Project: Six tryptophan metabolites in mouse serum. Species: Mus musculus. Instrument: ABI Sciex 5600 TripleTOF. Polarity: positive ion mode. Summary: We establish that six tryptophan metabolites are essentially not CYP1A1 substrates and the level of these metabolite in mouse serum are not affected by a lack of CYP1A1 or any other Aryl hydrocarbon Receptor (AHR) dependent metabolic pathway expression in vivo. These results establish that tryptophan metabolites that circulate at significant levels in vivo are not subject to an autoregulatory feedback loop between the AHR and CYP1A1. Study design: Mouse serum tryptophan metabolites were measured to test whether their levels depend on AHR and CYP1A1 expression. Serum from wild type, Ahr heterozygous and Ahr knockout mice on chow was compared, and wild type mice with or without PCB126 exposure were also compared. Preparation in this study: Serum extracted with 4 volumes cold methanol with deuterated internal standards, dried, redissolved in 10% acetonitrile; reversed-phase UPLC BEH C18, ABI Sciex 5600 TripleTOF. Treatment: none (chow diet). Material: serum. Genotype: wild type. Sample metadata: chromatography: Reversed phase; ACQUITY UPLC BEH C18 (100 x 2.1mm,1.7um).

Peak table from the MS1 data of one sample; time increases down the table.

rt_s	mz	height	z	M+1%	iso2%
503	323.0566	5.1e2	-	-	-
503	940.5762	4.5e2	-	-	-
503	898.5550	3.4e2	-	-	-
503	979.0119	3.1e2	-	-	-
503	963.3961	3.1e2	-	-	-
503	984.4053	2.8e2	1	91	-
503	940.9930	2.6e2	-	-	-
503	89.9394	2.1e2	-	-	-
503	295.1514	2.1e2	-	-	-
503	998.7847	2.1e2	-	-	-
503	944.5770	2.0e2	-	-	-
503	952.1872	1.9e2	-	-	-
503	190.9327	1.5e2	-	-	-
503	951.5840	1.5e2	-	-	-
503	55.9340	1.0e2	-	-	-
505	614.8356	8.1e2	-	-	-
505	985.6066	4.4e2	-	-	-
505	416.9961	4.1e2	-	-	-
505	281.1356	2.8e2	-	-	-
505	893.5512	2.4e2	-	-	-
505	413.2624	2.3e2	-	-	-
505	990.6131	1.9e2	-	-	-
505	984.8448	1.9e2	-	-	-
505	917.5570	1.8e2	-	-	-
505	932.5831	1.3e2	-	-	-
505	82.9958	9.8e1	-	-	-
508	567.3328	6.9e2	-	-	-
508	130.9658	6.3e2	-	-	-
508	992.9998	3.2e2	-	-	-
508	985.0080	2.5e2	-	-	-
508	921.5753	1.8e2	-	-	-
508	901.0481	1.8e2	-	-	-
508	60.0442	1.2e2	-	-	-
513	197.1143	1.3e3	-	-	-
513	157.1220	9.5e2	-	-	-
521	298.0711	9.1e2	-	-	-
523	273.9001	1.4e3	-	-	-
523	274.9932	1.3e3	-	-	-
523	318.6530	1.2e3	-	-	-
523	266.1281	9.8e2	-	-	-
523	297.0649	9.5e2	-	-	-
523	611.3575	7.9e2	-	-	-
523	121.1003	7.7e2	-	-	-
523	122.0970	3.4e2	-	-	-
526	268.2878	1.3e3	-	-	-
526	318.0739	6.0e2	-	-	-
526	488.1713	3.9e2	-	-	-
526	193.1203	3.7e2	-	-	-
528	283.1502	1.0e3	-	-	-
528	355.1705	6.1e2	-	-	-
528	359.1079	3.5e2	-	-	-
531	292.1209	6.8e2	-	-	-
531	283.1173	2.8e2	-	-	-
534	302.0749	7.7e2	-	-	-
534	327.1780	5.7e2	-	-	-
534	140.0664	2.2e2	-	-	-
536	112.9553	8.4e2	-	-	-
536	155.1082	6.8e2	-	-	-
536	251.1259	5.9e2	-	-	-
536	195.0986	5.8e2	-	-	-
536	335.1249	5.4e2	-	-	-
536	391.2825	4.6e2	-	-	-
536	55.9339	1.5e2	-	-	-
539	209.1151	1.2e3	-	-	-
539	295.1515	1.1e3	-	-	-
539	253.1414	5.7e2	-	-	-
539	169.1221	2.4e2	-	-	-
541	55.0068	1.6e2	-	-	-
544	255.1563	5.4e2	-	-	-
544	293.1363	5.1e2	-	-	-
547	325.1619	4.0e2	-	-	-
547	417.1639	4.0e2	-	-	-
547	355.1713	3.9e2	-	-	-
547	285.1697	3.0e2	-	-	-
547	361.2043	2.4e2	-	-	-
547	122.9634	1.7e2	-	-	-
547	71.9286	1.2e2	-	-	-
547	309.1680	1.2e2	-	-	-
549	297.1667	4.4e2	-	-	-
549	213.1466	2.4e2	-	-	-
549	117.9340	1.8e2	-	-	-
549	413.2653	1.5e2	-	-	-
549	184.0581	1.3e2	-	-	-
549	186.2215	1.3e2	-	-	-
549	191.1038	1.2e2	-	-	-
549	307.0881	1.2e2	-	-	-
549	84.9591	1.2e2	-	-	-
552	581.3501	4.2e2	-	-	-
552	383.2116	2.8e2	-	-	-
552	61.0395	1.9e2	-	-	-
552	279.1563	1.4e2	-	-	-
552	68.9933	1.3e2	-	-	-
552	236.9403	1.1e2	-	-	-
552	116.0703	7.8e1	-	-	-
554	139.1112	5.5e2	-	-	-
554	582.3486	2.6e2	-	-	-
554	419.2592	2.4e2	-	-	-
554	197.1160	2.3e2	-	-	-
554	225.1094	1.7e2	-	-	-
554	239.0869	1.5e2	-	-	-
